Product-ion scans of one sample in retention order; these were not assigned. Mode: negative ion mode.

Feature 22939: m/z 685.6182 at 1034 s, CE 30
| m/z | rel. int. |
|---|---|
| 253.216 | 6 |
| 340.328 | 3 |
| 381.357 | 3 |
| 382.367 | 8 |
| 383.371 | 10 |
| 394.368 | 4 |
| 395.372 | 9 |
| 607.578 | 4 |
| 623.579 | 8 |
| 624.586 | 16 |
| 625.591 | 100 |
| 626.594 | 7 |

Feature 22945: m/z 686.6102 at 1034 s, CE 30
| m/z | rel. int. |
|---|---|
| 253.217 | 7 |
| 254.222 | 7 |
| 381.355 | 4 |
| 382.364 | 8 |
| 383.372 | 10 |
| 384.375 | 4 |
| 394.367 | 3 |
| 395.372 | 8 |
| 396.377 | 6 |
| 590.575 | 4 |
| 624.579 | 13 |
| 625.591 | 23 |
| 626.596 | 100 |
| 627.593 | 4 |

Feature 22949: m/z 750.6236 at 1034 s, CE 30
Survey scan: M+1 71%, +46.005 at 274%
| m/z | rel. int. |
|---|---|
| 83.050 | 41 |
| 105.869 | 7 |
| 127.001 | 74 |
| 127.040 | 100 |

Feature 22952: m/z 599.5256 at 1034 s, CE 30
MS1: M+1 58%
| m/z | rel. int. |
|---|---|
| 74.833 | 83 |
| 156.509 | 81 |
| 175.528 | 100 |
| 336.639 | 83 |
| 343.633 | 79 |

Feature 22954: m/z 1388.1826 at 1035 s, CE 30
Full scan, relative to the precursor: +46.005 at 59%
| m/z | rel. int. |
|---|---|
| 394.162 | 96 |
| 532.737 | 100 |
| 617.170 | 100 |

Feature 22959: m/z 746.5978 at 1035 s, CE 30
| m/z | rel. int. |
|---|---|
| 119.119 | 5 |
| 121.029 | 100 |
| 122.033 | 21 |
| 123.012 | 8 |
| 239.157 | 5 |
| 281.250 | 18 |
| 282.252 | 17 |
| 283.263 | 17 |
| 283.986 | 4 |
| 381.361 | 5 |
| 576.553 | 6 |
| 623.580 | 22 |
| 624.584 | 50 |
| 746.591 | 5 |

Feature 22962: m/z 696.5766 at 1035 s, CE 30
| m/z | rel. int. |
|---|---|
| 81.927 | 98 |
| 190.178 | 100 |
| 305.804 | 92 |
| 362.176 | 97 |

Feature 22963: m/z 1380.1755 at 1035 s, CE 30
| m/z | rel. int. |
|---|---|
| 295.264 | 100 |
| 299.122 | 9 |
| 307.264 | 11 |
| 398.148 | 10 |
| 431.298 | 9 |
| 690.546 | 8 |
| 699.179 | 9 |
| 756.587 | 49 |

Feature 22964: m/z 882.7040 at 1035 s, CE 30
| m/z | rel. int. |
|---|---|
| 259.085 | 17 |
| 259.119 | 100 |
| 259.152 | 14 |
| 260.121 | 11 |
| 399.171 | 8 |

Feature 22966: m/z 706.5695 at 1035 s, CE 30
| m/z | rel. int. |
|---|---|
| 83.025 | 100 |
| 94.843 | 4 |
| 112.986 | 15 |
| 198.896 | 4 |

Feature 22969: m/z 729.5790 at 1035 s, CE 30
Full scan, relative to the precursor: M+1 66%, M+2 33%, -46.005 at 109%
| m/z | rel. int. |
|---|---|
| 255.234 | 13 |
| 256.237 | 12 |
| 257.240 | 10 |
| 281.249 | 100 |
| 282.253 | 17 |
| 283.265 | 12 |
| 284.268 | 16 |
| 296.715 | 7 |

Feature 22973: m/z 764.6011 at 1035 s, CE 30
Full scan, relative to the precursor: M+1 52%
| m/z | rel. int. |
|---|---|
| 141.017 | 100 |
| 622.575 | 4 |

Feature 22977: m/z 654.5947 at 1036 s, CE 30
| m/z | rel. int. |
|---|---|
| 253.218 | 37 |
| 323.334 | 38 |
| 324.336 | 27 |
| 369.341 | 97 |
| 370.341 | 100 |
| 382.405 | 27 |
| 412.379 | 59 |
| 413.383 | 68 |
| 424.381 | 29 |
| 425.385 | 55 |
| 573.932 | 27 |
| 594.570 | 30 |

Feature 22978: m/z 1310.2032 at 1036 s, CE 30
| m/z | rel. int. |
|---|---|
| 151.019 | 44 |
| 291.982 | 49 |
| 316.260 | 57 |
| 319.127 | 47 |
| 320.313 | 44 |
| 358.954 | 48 |
| 622.585 | 63 |
| 623.587 | 70 |
| 624.596 | 100 |
| 625.601 | 66 |

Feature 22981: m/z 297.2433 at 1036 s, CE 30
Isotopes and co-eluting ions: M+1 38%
| m/z | rel. int. |
|---|---|
| 59.014 | 7 |
| 297.244 | 100 |

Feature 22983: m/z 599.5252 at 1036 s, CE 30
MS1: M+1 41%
| m/z | rel. int. |
|---|---|
| 76.049 | 76 |
| 141.003 | 84 |
| 302.960 | 80 |
| 482.482 | 100 |

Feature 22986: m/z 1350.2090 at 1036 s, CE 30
| m/z | rel. int. |
|---|---|
| 275.939 | 29 |
| 724.616 | 100 |
| 725.627 | 72 |

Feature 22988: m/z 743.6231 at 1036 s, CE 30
| m/z | rel. int. |
|---|---|
| 121.029 | 31 |
| 281.248 | 100 |
| 282.252 | 70 |
| 295.264 | 33 |
| 296.268 | 23 |
| 460.320 | 3 |
| 461.322 | 4 |
| 478.330 | 5 |
| 479.334 | 7 |
| 622.577 | 25 |

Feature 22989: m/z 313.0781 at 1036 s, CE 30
| m/z | rel. int. |
|---|---|
| 59.014 | 25 |
| 91.022 | 100 |
| 111.996 | 8 |
| 295.077 | 7 |

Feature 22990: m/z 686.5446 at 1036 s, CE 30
| m/z | rel. int. |
|---|---|
| 160.949 | 5 |
| 203.963 | 5 |
| 253.216 | 5 |
| 254.220 | 7 |
| 382.367 | 11 |
| 383.371 | 10 |
| 395.372 | 9 |
| 396.378 | 9 |
| 623.579 | 6 |
| 624.587 | 14 |
| 625.587 | 50 |
| 626.595 | 100 |
| 632.884 | 6 |

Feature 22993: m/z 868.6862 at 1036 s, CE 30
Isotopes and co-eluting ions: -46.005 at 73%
| m/z | rel. int. |
|---|---|
| 95.666 | 17 |
| 118.790 | 21 |
| 185.083 | 20 |
| 245.102 | 100 |
| 282.998 | 17 |

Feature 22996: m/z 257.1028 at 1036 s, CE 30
| m/z | rel. int. |
|---|---|
| 156.973 | 61 |
| 257.106 | 100 |

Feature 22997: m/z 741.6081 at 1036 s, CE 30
| m/z | rel. int. |
|---|---|
| 281.248 | 100 |
| 295.264 | 30 |
| 460.320 | 3 |
| 478.331 | 9 |

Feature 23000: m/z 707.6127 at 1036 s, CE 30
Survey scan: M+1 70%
| m/z | rel. int. |
|---|---|
| 83.025 | 100 |
| 197.858 | 13 |
| 239.928 | 13 |
| 404.039 | 12 |
| 648.597 | 22 |

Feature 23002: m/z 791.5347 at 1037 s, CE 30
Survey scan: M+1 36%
| m/z | rel. int. |
|---|---|
| 121.030 | 17 |
| 209.931 | 16 |
| 223.031 | 18 |
| 337.069 | 18 |
| 370.974 | 21 |
| 671.499 | 25 |
| 701.503 | 21 |
| 731.515 | 100 |

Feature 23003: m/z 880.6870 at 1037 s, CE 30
| m/z | rel. int. |
|---|---|
| 197.082 | 27 |
| 257.104 | 39 |
| 257.138 | 33 |
| 257.175 | 20 |
| 344.926 | 18 |
| 622.575 | 44 |
| 623.583 | 100 |
| 624.578 | 44 |
| 806.684 | 19 |

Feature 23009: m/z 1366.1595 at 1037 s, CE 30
| m/z | rel. int. |
|---|---|
| 281.249 | 100 |
| 281.285 | 7 |
| 295.264 | 31 |
| 478.329 | 7 |
| 742.576 | 48 |
| 743.577 | 7 |
| 962.047 | 6 |

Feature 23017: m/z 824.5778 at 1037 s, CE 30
| m/z | rel. int. |
|---|---|
| 111.937 | 5 |
| 201.077 | 20 |
| 240.140 | 5 |
| 281.248 | 100 |
| 282.253 | 5 |
| 295.264 | 38 |
| 304.238 | 11 |
| 478.330 | 10 |
| 622.583 | 4 |
| 742.579 | 28 |

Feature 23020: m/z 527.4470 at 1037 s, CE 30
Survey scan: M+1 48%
| m/z | rel. int. |
|---|---|
| 121.030 | 5 |
| 317.232 | 4 |
| 365.811 | 5 |
| 527.447 | 100 |

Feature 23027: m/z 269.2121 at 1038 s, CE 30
| m/z | rel. int. |
|---|---|
| 127.839 | 16 |
| 269.213 | 100 |

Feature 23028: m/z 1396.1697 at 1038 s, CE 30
| m/z | rel. int. |
|---|---|
| 157.021 | 69 |
| 167.063 | 65 |
| 281.252 | 97 |
| 295.267 | 100 |
| 990.959 | 69 |

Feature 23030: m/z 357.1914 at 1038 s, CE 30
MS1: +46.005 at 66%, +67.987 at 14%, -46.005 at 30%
| m/z | rel. int. |
|---|---|
| 50.923 | 44 |
| 59.014 | 100 |
| 108.903 | 45 |
| 138.031 | 53 |
| 143.072 | 81 |
| 320.247 | 49 |
| 357.195 | 98 |

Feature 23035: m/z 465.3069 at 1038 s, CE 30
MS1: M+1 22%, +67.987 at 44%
| m/z | rel. int. |
|---|---|
| 59.014 | 100 |
| 61.988 | 13 |
| 92.869 | 11 |
| 139.100 | 12 |
| 148.994 | 12 |
| 189.770 | 11 |
| 405.290 | 25 |

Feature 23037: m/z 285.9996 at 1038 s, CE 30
| m/z | rel. int. |
|---|---|
| 59.014 | 100 |
| 232.012 | 17 |

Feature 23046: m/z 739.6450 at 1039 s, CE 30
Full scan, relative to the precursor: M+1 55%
| m/z | rel. int. |
|---|---|
| 83.025 | 100 |
| 112.985 | 65 |
| 152.996 | 85 |
| 230.255 | 37 |
| 301.218 | 88 |
| 344.413 | 45 |
| 349.080 | 37 |
| 467.716 | 39 |
| 535.670 | 38 |

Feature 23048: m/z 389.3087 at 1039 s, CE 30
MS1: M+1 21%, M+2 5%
| m/z | rel. int. |
|---|---|
| 59.014 | 100 |

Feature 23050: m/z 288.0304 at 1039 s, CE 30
| m/z | rel. int. |
|---|---|
| 59.014 | 100 |
| 185.961 | 6 |
| 203.973 | 12 |
| 227.973 | 16 |
| 228.980 | 4 |

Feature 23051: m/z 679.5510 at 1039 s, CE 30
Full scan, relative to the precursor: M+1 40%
| m/z | rel. int. |
|---|---|
| 164.620 | 100 |
| 174.263 | 84 |
| 619.178 | 82 |
| 619.579 | 93 |

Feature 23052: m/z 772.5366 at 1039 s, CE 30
| m/z | rel. int. |
|---|---|
| 117.019 | 3 |
| 140.012 | 9 |
| 148.953 | 8 |
| 253.217 | 15 |
| 267.233 | 16 |
| 281.249 | 35 |
| 295.264 | 100 |
| 296.268 | 8 |
| 297.280 | 31 |
| 309.279 | 4 |
| 311.296 | 14 |
| 325.311 | 4 |
| 339.328 | 6 |

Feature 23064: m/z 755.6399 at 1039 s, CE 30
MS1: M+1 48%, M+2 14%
| m/z | rel. int. |
|---|---|
| 248.079 | 35 |
| 281.247 | 39 |
| 295.265 | 100 |
| 307.264 | 65 |
| 570.321 | 31 |
| 625.614 | 36 |

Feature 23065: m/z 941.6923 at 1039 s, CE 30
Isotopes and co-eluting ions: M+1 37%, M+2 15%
| m/z | rel. int. |
|---|---|
| 141.017 | 100 |
| 168.044 | 4 |
| 785.653 | 35 |
| 786.656 | 7 |

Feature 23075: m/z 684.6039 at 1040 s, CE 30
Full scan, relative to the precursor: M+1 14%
| m/z | rel. int. |
|---|---|
| 75.940 | 14 |
| 149.776 | 14 |
| 625.588 | 100 |

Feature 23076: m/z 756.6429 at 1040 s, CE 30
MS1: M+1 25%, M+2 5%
| m/z | rel. int. |
|---|---|
| 86.048 | 9 |
| 124.077 | 9 |
| 140.013 | 17 |
| 198.129 | 9 |
| 233.739 | 10 |
| 234.952 | 9 |
| 279.234 | 13 |
| 281.250 | 25 |
| 295.264 | 100 |
| 307.266 | 31 |
| 478.327 | 16 |
| 696.647 | 28 |

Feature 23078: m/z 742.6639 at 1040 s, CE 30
| m/z | rel. int. |
|---|---|
| 87.009 | 6 |
| 281.249 | 69 |
| 282.251 | 5 |
| 295.264 | 100 |
| 296.267 | 8 |
| 446.303 | 4 |
| 464.313 | 7 |
| 478.329 | 5 |

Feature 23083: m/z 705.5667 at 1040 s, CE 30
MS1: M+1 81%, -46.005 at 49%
| m/z | rel. int. |
|---|---|
| 189.100 | 74 |
| 247.868 | 86 |
| 675.203 | 84 |
| 700.404 | 100 |

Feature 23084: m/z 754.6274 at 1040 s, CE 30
| m/z | rel. int. |
|---|---|
| 307.263 | 100 |

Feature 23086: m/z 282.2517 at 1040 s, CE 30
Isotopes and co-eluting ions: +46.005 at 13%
| m/z | rel. int. |
|---|---|
| 78.081 | 7 |
| 201.027 | 7 |
| 274.147 | 7 |
| 282.252 | 100 |

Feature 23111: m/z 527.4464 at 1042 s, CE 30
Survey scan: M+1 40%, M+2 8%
| m/z | rel. int. |
|---|---|
| 59.014 | 70 |
| 61.988 | 60 |
| 64.964 | 48 |
| 87.071 | 50 |
| 161.003 | 56 |
| 182.134 | 60 |
| 355.285 | 66 |
| 470.484 | 57 |
| 527.448 | 100 |

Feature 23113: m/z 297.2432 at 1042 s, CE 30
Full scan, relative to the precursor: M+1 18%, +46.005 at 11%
| m/z | rel. int. |
|---|---|
| 221.110 | 5 |
| 297.243 | 100 |

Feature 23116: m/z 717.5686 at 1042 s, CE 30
| m/z | rel. int. |
|---|---|
| 171.202 | 23 |
| 255.236 | 38 |
| 269.249 | 100 |
| 344.845 | 21 |
| 657.613 | 75 |

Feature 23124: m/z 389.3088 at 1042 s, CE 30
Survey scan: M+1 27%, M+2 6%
| m/z | rel. int. |
|---|---|
| 53.274 | 8 |
| 55.454 | 9 |
| 55.756 | 11 |
| 59.014 | 100 |
| 65.095 | 9 |
| 76.301 | 11 |

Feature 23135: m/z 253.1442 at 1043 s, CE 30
| m/z | rel. int. |
|---|---|
| 209.156 | 100 |

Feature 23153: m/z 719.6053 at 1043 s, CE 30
| m/z | rel. int. |
|---|---|
| 255.232 | 51 |
| 256.237 | 26 |
| 269.249 | 100 |
| 270.254 | 61 |
| 281.249 | 61 |
| 301.826 | 20 |
| 439.845 | 19 |
| 640.324 | 20 |
| 679.577 | 21 |

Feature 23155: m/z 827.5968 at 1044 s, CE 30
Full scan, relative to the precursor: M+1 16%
| m/z | rel. int. |
|---|---|
| 141.972 | 6 |
| 197.173 | 6 |
| 281.248 | 100 |
| 281.285 | 7 |
| 282.252 | 65 |
| 295.263 | 63 |
| 296.269 | 38 |
| 392.823 | 5 |
| 454.705 | 6 |
| 481.350 | 8 |
| 644.597 | 6 |
| 744.593 | 8 |
| 745.595 | 71 |

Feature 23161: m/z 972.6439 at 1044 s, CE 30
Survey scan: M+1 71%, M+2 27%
| m/z | rel. int. |
|---|---|
| 141.017 | 49 |
| 158.975 | 100 |
| 159.066 | 16 |
| 816.670 | 14 |

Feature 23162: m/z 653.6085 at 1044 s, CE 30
| m/z | rel. int. |
|---|---|
| 210.197 | 7 |
| 253.219 | 7 |
| 270.246 | 10 |
| 323.332 | 9 |
| 364.360 | 14 |
| 365.361 | 26 |
| 368.355 | 13 |
| 369.337 | 27 |
| 412.379 | 23 |
| 424.380 | 20 |
| 561.544 | 10 |
| 563.565 | 10 |
| 593.571 | 100 |
| 594.574 | 13 |

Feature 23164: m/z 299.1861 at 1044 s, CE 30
| m/z | rel. int. |
|---|---|
| 59.014 | 100 |
| 59.066 | 25 |
| 74.912 | 27 |
| 87.009 | 55 |
| 99.045 | 35 |
| 113.060 | 32 |
| 155.962 | 26 |
| 206.228 | 29 |
| 217.003 | 32 |
| 299.189 | 73 |

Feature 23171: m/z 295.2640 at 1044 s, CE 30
| m/z | rel. int. |
|---|---|
| 123.555 | 22 |
| 127.657 | 19 |
| 163.117 | 22 |
| 295.263 | 100 |

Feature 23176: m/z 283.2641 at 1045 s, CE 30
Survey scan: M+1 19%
| m/z | rel. int. |
|---|---|
| 283.156 | 1 |
| 283.197 | 1 |
| 283.264 | 100 |
| 283.328 | 1 |
| 283.346 | 1 |

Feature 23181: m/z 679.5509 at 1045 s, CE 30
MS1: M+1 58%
| m/z | rel. int. |
|---|---|
| 102.590 | 36 |
| 156.335 | 34 |
| 231.824 | 36 |
| 262.669 | 39 |
| 346.471 | 41 |
| 563.853 | 39 |
| 590.551 | 100 |

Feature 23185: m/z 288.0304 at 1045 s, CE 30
| m/z | rel. int. |
|---|---|
| 59.014 | 100 |
| 185.963 | 4 |
| 203.973 | 10 |
| 227.973 | 15 |
| 228.981 | 5 |

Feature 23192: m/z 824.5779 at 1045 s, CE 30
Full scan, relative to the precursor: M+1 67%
| m/z | rel. int. |
|---|---|
| 295.264 | 100 |
| 295.307 | 3 |
| 296.268 | 6 |
| 464.317 | 9 |
| 742.575 | 26 |

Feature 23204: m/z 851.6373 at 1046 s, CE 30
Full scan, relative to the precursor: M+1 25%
| m/z | rel. int. |
|---|---|
| 133.097 | 80 |
| 306.356 | 91 |
| 654.672 | 95 |
| 813.652 | 100 |

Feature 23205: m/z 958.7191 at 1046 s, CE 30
| m/z | rel. int. |
|---|---|
| 145.050 | 100 |
| 650.421 | 23 |
| 668.871 | 21 |
| 743.859 | 22 |
| 940.543 | 29 |

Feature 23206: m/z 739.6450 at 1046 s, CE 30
| m/z | rel. int. |
|---|---|
| 95.462 | 44 |
| 139.464 | 42 |
| 152.997 | 53 |
| 301.218 | 100 |
| 371.893 | 46 |

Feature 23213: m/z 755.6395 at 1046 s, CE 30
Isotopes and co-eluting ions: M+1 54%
| m/z | rel. int. |
|---|---|
| 105.755 | 86 |
| 107.404 | 100 |
| 110.095 | 95 |
| 141.231 | 99 |

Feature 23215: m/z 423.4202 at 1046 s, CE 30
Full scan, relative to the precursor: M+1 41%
| m/z | rel. int. |
|---|---|
| 61.988 | 8 |
| 138.934 | 5 |
| 283.750 | 6 |
| 423.425 | 100 |

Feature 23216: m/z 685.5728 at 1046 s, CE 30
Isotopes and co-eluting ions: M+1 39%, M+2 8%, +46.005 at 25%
| m/z | rel. int. |
|---|---|
| 100.934 | 41 |
| 106.509 | 31 |
| 122.248 | 34 |
| 145.295 | 35 |
| 267.887 | 32 |
| 274.511 | 32 |
| 625.590 | 100 |

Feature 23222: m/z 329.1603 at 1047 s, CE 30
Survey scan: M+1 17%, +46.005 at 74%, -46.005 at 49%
| m/z | rel. int. |
|---|---|
| 59.014 | 91 |
| 87.009 | 56 |
| 97.079 | 20 |
| 329.163 | 100 |

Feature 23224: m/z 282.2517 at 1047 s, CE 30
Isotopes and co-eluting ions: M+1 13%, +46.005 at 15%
| m/z | rel. int. |
|---|---|
| 52.808 | 8 |
| 80.282 | 8 |
| 197.949 | 8 |
| 282.253 | 100 |

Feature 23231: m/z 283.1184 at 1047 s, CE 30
| m/z | rel. int. |
|---|---|
| 57.034 | 100 |

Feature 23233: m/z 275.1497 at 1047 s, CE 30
| m/z | rel. int. |
|---|---|
| 59.014 | 76 |
| 69.911 | 33 |
| 74.888 | 31 |
| 84.023 | 34 |
| 87.009 | 37 |
| 113.060 | 36 |
| 275.152 | 100 |

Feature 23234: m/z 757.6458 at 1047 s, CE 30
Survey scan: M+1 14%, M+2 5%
| m/z | rel. int. |
|---|---|
| 140.013 | 81 |
| 204.844 | 45 |
| 209.913 | 36 |
| 281.249 | 100 |
| 346.714 | 43 |
| 414.043 | 40 |

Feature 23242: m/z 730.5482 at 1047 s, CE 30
| m/z | rel. int. |
|---|---|
| 84.980 | 5 |
| 153.028 | 5 |
| 255.864 | 5 |
| 267.235 | 7 |
| 281.249 | 100 |
| 281.285 | 7 |
| 282.252 | 13 |
| 283.261 | 8 |
| 418.416 | 6 |
| 466.329 | 10 |
| 633.230 | 6 |

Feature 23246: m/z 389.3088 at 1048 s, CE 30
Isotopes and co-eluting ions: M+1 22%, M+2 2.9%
| m/z | rel. int. |
|---|---|
| 59.014 | 100 |

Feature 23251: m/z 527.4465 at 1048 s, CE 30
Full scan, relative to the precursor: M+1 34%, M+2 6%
| m/z | rel. int. |
|---|---|
| 59.014 | 4 |
| 61.988 | 4 |
| 139.035 | 3 |
| 363.141 | 4 |
| 527.447 | 100 |

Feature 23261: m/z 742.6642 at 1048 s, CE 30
| m/z | rel. int. |
|---|---|
| 267.233 | 3 |
| 281.248 | 9 |
| 295.264 | 100 |
| 296.268 | 8 |
| 446.304 | 3 |
| 464.314 | 10 |

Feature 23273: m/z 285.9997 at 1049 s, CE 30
| m/z | rel. int. |
|---|---|
| 57.012 | 20 |
| 59.014 | 100 |
| 59.918 | 19 |

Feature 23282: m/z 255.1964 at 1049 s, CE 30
| m/z | rel. int. |
|---|---|
| 87.009 | 7 |
| 255.198 | 100 |

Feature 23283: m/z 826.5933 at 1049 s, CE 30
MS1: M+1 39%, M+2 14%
| m/z | rel. int. |
|---|---|
| 281.248 | 100 |
| 282.252 | 8 |
| 295.264 | 36 |
| 296.265 | 6 |
| 307.778 | 5 |
| 480.350 | 6 |
| 744.592 | 37 |
| 745.595 | 7 |

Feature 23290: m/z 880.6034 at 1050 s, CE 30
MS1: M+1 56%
| m/z | rel. int. |
|---|---|
| 140.012 | 4 |
| 279.193 | 3 |
| 279.233 | 100 |
| 280.237 | 7 |
| 339.327 | 32 |
| 452.412 | 6 |
| 536.372 | 5 |
| 798.602 | 20 |
| 799.597 | 4 |
| 844.689 | 6 |

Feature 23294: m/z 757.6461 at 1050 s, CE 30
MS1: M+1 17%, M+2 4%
| m/z | rel. int. |
|---|---|
| 140.012 | 7 |
| 196.039 | 3 |
| 241.217 | 84 |
| 242.224 | 3 |
| 255.235 | 9 |
| 269.249 | 100 |
| 269.286 | 3 |
| 283.265 | 3 |
| 297.281 | 5 |
| 311.296 | 38 |
| 339.325 | 27 |
| 508.338 | 4 |
| 536.371 | 4 |

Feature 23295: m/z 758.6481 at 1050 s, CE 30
| m/z | rel. int. |
|---|---|
| 140.012 | 100 |
| 232.814 | 15 |
| 267.235 | 14 |
| 295.264 | 27 |

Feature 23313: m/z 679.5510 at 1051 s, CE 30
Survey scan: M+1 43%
| m/z | rel. int. |
|---|---|
| 74.216 | 76 |
| 74.265 | 100 |
| 92.966 | 77 |
| 95.360 | 79 |
| 136.454 | 84 |
| 214.503 | 80 |
| 309.967 | 82 |

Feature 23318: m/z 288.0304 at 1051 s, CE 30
| m/z | rel. int. |
|---|---|
| 59.014 | 100 |
| 185.963 | 6 |
| 203.973 | 12 |
| 227.973 | 14 |
| 228.981 | 4 |

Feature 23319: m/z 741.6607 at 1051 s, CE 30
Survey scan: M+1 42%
| m/z | rel. int. |
|---|---|
| 120.922 | 4 |
| 121.029 | 23 |
| 152.996 | 4 |
| 193.004 | 5 |
| 195.794 | 4 |
| 217.128 | 4 |
| 267.233 | 6 |
| 281.248 | 24 |
| 295.264 | 100 |
| 464.315 | 7 |
| 618.128 | 5 |

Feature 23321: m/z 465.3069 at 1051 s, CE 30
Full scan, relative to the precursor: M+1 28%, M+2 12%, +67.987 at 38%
| m/z | rel. int. |
|---|---|
| 59.014 | 100 |
| 61.988 | 18 |
| 245.740 | 9 |
| 405.287 | 36 |

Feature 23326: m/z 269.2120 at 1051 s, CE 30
| m/z | rel. int. |
|---|---|
| 73.030 | 12 |
| 269.213 | 100 |

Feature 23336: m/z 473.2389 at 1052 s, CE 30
| m/z | rel. int. |
|---|---|
| 59.014 | 100 |
| 87.009 | 26 |
| 241.116 | 20 |

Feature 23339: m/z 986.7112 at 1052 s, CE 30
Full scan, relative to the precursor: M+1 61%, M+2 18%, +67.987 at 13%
| m/z | rel. int. |
|---|---|
| 119.035 | 37 |
| 133.990 | 21 |
| 141.017 | 82 |
| 301.050 | 22 |
| 425.720 | 22 |
| 452.411 | 53 |
| 470.502 | 26 |
| 531.432 | 23 |
| 682.625 | 30 |
| 844.691 | 100 |
| 866.674 | 54 |
| 923.519 | 25 |

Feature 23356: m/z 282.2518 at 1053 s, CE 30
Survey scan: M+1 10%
| m/z | rel. int. |
|---|---|
| 51.876 | 7 |
| 69.258 | 8 |
| 125.191 | 7 |
| 177.602 | 8 |
| 201.027 | 11 |
| 230.053 | 8 |
| 282.252 | 100 |

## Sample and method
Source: Caenorhabditis elegans
MS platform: Thermo Orbitrap ID-X Tribrid
Study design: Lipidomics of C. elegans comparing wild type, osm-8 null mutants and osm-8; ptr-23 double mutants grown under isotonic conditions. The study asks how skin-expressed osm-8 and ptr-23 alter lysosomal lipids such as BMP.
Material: whole worms (day 1 adults)
Genotype: wild type
Medium: NGM plates with OP50, 51 mM NaCl
Time: day 1 adult
Method: negative mode lipidomics, C18
Dataset: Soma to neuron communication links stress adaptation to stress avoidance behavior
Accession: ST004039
